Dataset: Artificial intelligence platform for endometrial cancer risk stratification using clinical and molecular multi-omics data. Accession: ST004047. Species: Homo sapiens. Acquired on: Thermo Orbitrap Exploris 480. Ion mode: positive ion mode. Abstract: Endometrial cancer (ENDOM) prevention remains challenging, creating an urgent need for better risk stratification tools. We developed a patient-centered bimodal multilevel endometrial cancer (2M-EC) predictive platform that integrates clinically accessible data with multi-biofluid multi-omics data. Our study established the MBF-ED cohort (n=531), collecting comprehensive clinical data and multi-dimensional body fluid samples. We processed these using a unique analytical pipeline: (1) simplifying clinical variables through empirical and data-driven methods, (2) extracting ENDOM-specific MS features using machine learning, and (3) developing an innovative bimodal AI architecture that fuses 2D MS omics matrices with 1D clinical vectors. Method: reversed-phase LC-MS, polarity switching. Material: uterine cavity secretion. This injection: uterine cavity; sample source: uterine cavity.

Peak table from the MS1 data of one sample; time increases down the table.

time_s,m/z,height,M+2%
296,779.973,1.0e6,-
296,714.476,1.0e6,-
296,1071.210,8.2e5,-
296,81.521,7.6e5,-
297,640.404,5.0e6,-
297,655.080,4.1e6,-
297,1030.226,3.0e6,-
297,912.782,2.8e6,-
297,952.633,2.8e6,-
297,1095.538,2.7e6,-
297,857.470,2.6e6,-
297,1030.526,2.4e6,-
297,1145.026,1.9e6,-
297,912.614,1.8e6,-
297,1095.738,1.4e6,-
297,158.049,1.3e6,-
297,641.407,1.2e6,-
297,913.448,1.0e6,-
297,1144.248,9.5e5,-
297,1078.812,9.2e5,-
297,1094.737,7.6e5,-
297,642.055,7.5e5,-
297,885.381,7.3e5,-
297,174.021,7.1e5,-
297,952.090,7.0e5,-
297,74.060,4.6e6,-
297,936.752,3.4e6,-
297,1030.427,3.1e6,-
297,1144.694,3.0e6,-
297,1095.137,2.8e6,-
297,1095.338,2.8e6,-
297,1030.126,2.4e6,-
297,937.024,2.4e6,-
297,608.202,2.3e6,-
297,913.115,2.3e6,-
297,1094.936,2.3e6,-
297,779.609,2.1e6,-
297,1144.473,1.9e6,-
297,937.116,1.7e6,-
297,506.825,1.6e6,-
297,440.241,1.6e6,-
297,495.818,1.5e6,-
297,496.069,1.3e6,-
297,762.379,1.2e6,-
297,858.860,9.2e5,-
297,491.561,8.4e5,-
298,936.569,3.6e6,-
298,669.755,3.0e6,-
298,936.661,2.9e6,-
298,1030.326,2.8e6,-
298,936.933,2.8e6,-
298,936.843,2.8e6,-
298,684.430,2.7e6,-
298,936.479,2.0e6,-
298,631.339,1.9e6,-
298,517.831,1.3e6,-
298,714.642,1.3e6,-
298,507.076,1.3e6,-
298,152.070,1.2e6,-
298,937.208,1.1e6,-
298,1030.823,1.1e6,-
298,872.121,9.6e5,-
298,858.605,8.8e5,-
298,872.454,7.1e5,-
299,286.201,8.9e6,-
299,841.114,4.1e6,-
299,608.304,2.7e6,-
299,699.105,1.9e6,-
299,529.089,1.4e6,-
299,518.082,1.4e6,-
299,528.838,1.4e6,-
299,631.088,1.4e6,-
299,849.112,8.2e5,-
299,267.168,7.9e5,-
299,848.445,7.2e5,-
299,1030.726,1.6e6,-
299,1144.361,1.2e6,-
299,540.095,1.2e6,-
299,713.781,1.2e6,-
299,174.185,1.2e6,-
299,684.338,9.1e5,-
299,539.844,7.9e5,-
299,531.271,7.9e5,-
300,551.102,1.2e6,-
300,953.077,7.0e5,-
300,965.992,6.8e5,-
301,301.118,5.3e6,-
301,550.790,2.3e6,-
301,838.763,1.4e6,-
301,341.111,9.7e5,-
301,302.102,9.0e5,-
301,533.793,8.8e5,-
301,915.118,8.5e5,-
301,283.108,8.2e5,-
301,629.325,7.8e5,-
301,629.576,7.5e5,-
301,573.115,7.0e5,-
301,562.108,9.6e5,-
301,1098.140,9.2e5,-
301,976.183,8.8e5,-
301,932.443,8.8e5,-
301,732.389,7.8e5,-
301,329.193,7.7e5,-
302,601.265,3.9e6,8
302,347.160,3.4e6,-
302,212.092,2.5e6,-
302,255.157,2.2e6,-
302,584.316,1.4e6,-
302,369.142,9.4e5,-
303,315.134,1.2e6,-
303,714.557,9.6e5,-
303,1031.061,9.5e5,-
303,936.388,8.5e5,-
303,81.070,1.6e6,-
303,825.050,1.3e6,-
303,1034.566,7.5e5,-
303,616.973,6.9e5,-
304,285.167,2.9e6,-
304,563.764,2.2e6,-
304,779.336,1.2e6,-
304,827.652,9.4e5,-
304,828.053,9.2e5,-
304,825.249,8.9e5,-
304,1034.814,6.5e5,-
305,819.691,1.6e6,-
305,824.849,8.8e5,-
305,827.852,8.2e5,-
305,819.441,8.0e5,-
305,279.084,1.0e7,-
305,301.066,2.4e6,-
305,1002.525,1.5e6,-
305,851.458,1.3e6,-
305,254.107,1.2e6,-
305,714.724,1.1e6,-
305,853.860,1.1e6,-
305,752.395,1.0e6,-
305,851.658,1.0e6,-
305,152.070,9.9e5,-
305,709.716,8.9e5,-
305,820.192,7.5e5,-
306,74.060,5.3e6,-
306,179.070,2.4e6,-
306,253.109,2.0e6,-
306,193.086,1.9e6,-
306,851.256,1.5e6,-
306,886.962,1.4e6,-
306,738.140,1.4e6,-
306,983.517,1.4e6,-
306,738.391,1.2e6,-
306,1063.818,1.1e6,-
306,591.644,1.0e6,-
306,221.081,9.4e5,-
306,94.065,8.4e5,-
306,1067.323,7.9e5,-
306,176.071,7.7e5,-
306,505.210,6.6e5,-
307,490.276,3.7e6,-
307,854.260,1.4e6,-
307,711.884,1.1e6,-
307,709.208,7.8e5,-
307,469.724,7.3e5,-
307,185.115,5.7e6,-
307,916.791,1.8e6,-
307,688.096,1.8e6,-
307,851.054,1.2e6,-
307,107.070,9.8e5,-
307,850.848,8.6e5,-
307,1034.315,7.3e5,-
307,709.379,7.3e5,-
307,711.719,6.6e5,-
308,854.061,1.3e6,-
308,163.133,1.3e6,-
308,688.346,1.2e6,-
308,854.461,1.2e6,-
308,89.060,1.1e6,-
308,1063.309,8.4e5,-
308,782.753,7.4e5,-
308,825.451,7.4e5,-
308,828.254,7.2e5,-
309,939.102,9.1e5,-
309,243.088,8.7e5,-
309,782.920,8.3e5,-
309,782.152,8.1e5,-
309,855.425,7.5e5,-
309,1030.811,6.9e5,-
309,520.248,5.9e6,-
309,331.209,4.6e6,-
309,204.105,4.2e6,-
309,830.591,9.7e5,-
309,939.503,8.2e5,-
309,446.192,7.0e5,-
309,299.139,6.6e5,-
310,302.102,1.9e6,-
310,309.227,1.8e6,-
310,341.111,1.4e6,-
310,909.492,7.7e5,-
310,939.705,6.9e5,-
311,321.131,3.8e6,-
311,939.302,8.1e5,-
311,736.067,7.2e5,-
311,633.255,1.2e6,-
312,715.141,6.9e5,-
312,373.306,6.4e5,-
313,361.139,7.7e6,-
313,649.670,3.5e6,-
313,974.001,2.3e6,-
313,936.104,2.2e6,-
313,780.422,1.9e6,-
313,383.121,1.1e6,-
313,780.753,9.8e5,-
313,255.157,8.4e5,-
313,775.142,6.5e5,-
313,232.986,3.9e6,-
313,936.506,2.0e6,-
313,329.280,1.7e6,-
313,780.254,1.5e6,-
313,777.919,1.4e6,-
313,936.704,1.3e6,-
313,146.060,1.1e6,-
313,1001.512,7.2e5,-
314,74.060,5.4e6,-
314,933.301,2.3e6,-
314,936.304,2.2e6,-
314,933.502,2.2e6,-
314,606.851,2.0e6,-
314,933.701,1.8e6,-
314,933.100,1.6e6,-
314,367.140,1.5e6,-
314,935.904,1.4e6,-
314,1166.374,1.3e6,-
314,1169.879,1.2e6,-
314,1166.125,1.0e6,-
314,1169.630,7.7e5,-
314,671.039,7.3e5,-
315,684.334,1.5e6,-
315,857.569,1.5e6,-
315,777.752,1.1e6,-
315,935.704,1.0e6,-
315,780.088,9.5e5,-
315,694.319,8.0e5,-
315,774.891,7.9e5,-
315,285.167,7.0e5,-
315,933.902,9.7e5,-
315,310.201,8.8e5,-
315,286.201,8.1e5,-
316,283.238,2.6e6,-
316,192.102,2.2e6,-
316,633.851,1.1e6,-
316,305.220,1.0e6,-
316,319.128,8.1e5,-
316,1071.957,6.8e5,-
317,79.018,2.4e6,-
317,958.921,1.3e6,-
317,796.766,1.1e6,-
317,799.102,9.7e5,-
317,959.322,8.4e5,-
317,797.268,7.0e5,-
317,956.522,6.5e5,-
317,803.887,1.5e6,-
317,796.933,1.3e6,-
317,958.721,1.3e6,-
317,779.700,1.2e6,-
317,956.118,1.1e6,-
317,956.320,1.1e6,-
317,959.122,1.0e6,-
317,506.297,6.8e5,-
318,102.091,3.5e6,-
318,955.918,1.4e6,-
318,845.433,1.2e6,-
318,998.475,9.4e5,-
318,931.454,8.4e5,-
318,955.717,7.7e5,-
318,659.825,7.1e5,-
318,584.270,7.0e5,-
319,250.017,1.6e6,-
319,302.102,1.4e6,-
319,958.520,1.1e6,-
319,798.936,9.1e5,-
319,848.213,6.5e5,-
319,714.726,1.1e6,-
319,779.791,9.2e5,-
319,830.422,6.7e5,-
320,750.127,1.9e6,-
320,750.378,1.6e6,-
320,919.439,1.5e6,-
320,707.602,1.0e6,-
320,725.611,8.2e5,-
320,554.297,6.6e5,-
320,999.835,6.4e5,-
321,721.867,1.9e6,-
321,414.673,9.9e5,-
321,439.673,9.8e5,-
321,869.805,9.4e5,-
321,347.160,9.3e5,-
321,749.877,8.7e5,-
321,707.351,6.9e5,-
321,725.361,6.4e5,-
321,652.856,6.4e5,-
321,952.520,1.4e6,-
321,895.212,1.3e6,-
321,809.399,8.1e5,-
322,251.173,1.2e7,-
322,301.118,8.6e6,-
322,229.191,4.4e6,-
322,212.164,2.9e6,-
322,167.008,1.2e6,-
322,287.244,8.3e5,-
322,861.427,7.3e5,-
322,646.573,7.2e5,-
322,323.100,7.0e5,-
323,877.957,2.5e6,-
323,233.078,1.8e6,-
323,215.128,1.4e6,-
323,149.060,1.3e6,-
323,220.028,9.4e5,-
323,331.129,9.3e5,-
323,847.403,8.8e5,-
323,926.470,6.8e5,-
323,184.170,6.5e5,-
323,872.729,3.4e6,-
323,872.479,2.4e6,-
323,698.585,1.6e6,-
323,698.385,1.6e6,-
323,144.138,1.4e6,-
323,698.786,1.3e6,-
323,698.185,9.8e5,-
323,150.091,8.4e5,-
323,706.016,8.0e5,-
323,1163.638,7.6e5,-
323,716.572,6.5e5,-
324,88.112,7.9e6,-
324,333.144,7.1e6,-
324,770.919,1.4e6,-
324,319.129,7.7e5,-
324,1163.304,7.4e5,-
324,860.435,6.4e5,-
325,317.189,2.8e6,-
325,753.632,9.0e5,-
325,557.291,1.7e6,-
325,193.131,1.5e6,-
325,89.071,1.0e6,-
325,339.171,7.3e5,-
325,275.103,6.9e5,-
326,283.108,2.7e6,-
326,377.134,2.0e6,-
326,516.197,1.5e6,-
326,538.179,7.8e5,-
327,664.364,1.9e6,-
327,364.257,7.4e5,-
327,310.201,2.0e6,-
327,766.093,1.5e6,-
327,255.113,8.6e5,-
327,785.719,8.3e5,-
328,238.090,6.4e6,-
328,355.126,2.4e6,-
328,302.122,1.6e6,-
329,102.091,4.2e6,-
329,721.047,2.6e6,-
329,672.377,3.4e6,-
329,504.785,1.0e6,-
329,504.535,1.0e6,-
329,1030.168,8.6e5,-
329,750.405,8.0e5,-
329,876.486,7.8e5,-
330,1008.063,6.8e5,-
331,320.295,3.9e6,-
331,347.160,1.7e6,-
332,516.197,1.1e6,-
332,617.260,7.7e5,-
333,418.143,4.7e6,-
333,203.081,1.3e6,-
333,195.138,7.4e5,-
333,377.134,2.5e6,-
333,834.397,6.7e5,-
334,389.251,1.7e6,-
334,377.109,6.8e5,-
335,367.269,8.4e5,-
335,312.217,1.1e6,-
335,842.439,8.8e5,-
336,924.116,7.2e5,-
337,337.246,9.9e5,-
337,198.149,9.1e5,-
338,88.112,9.8e6,-
338,347.160,2.4e6,-
338,361.201,1.7e6,-
338,739.039,1.1e6,-
338,238.141,7.3e5,-
338,816.638,7.0e5,-
339,418.143,5.7e6,-
339,188.201,1.3e6,-
339,816.889,8.2e5,-
339,676.604,6.6e5,-
339,423.098,6.5e5,-
339,901.803,7.1e5,-
340,163.039,4.0e6,-
341,312.217,9.9e5,-
342,719.014,8.6e5,-
342,413.665,6.8e5,-
343,363.216,3.0e6,-
343,333.144,9.9e6,-
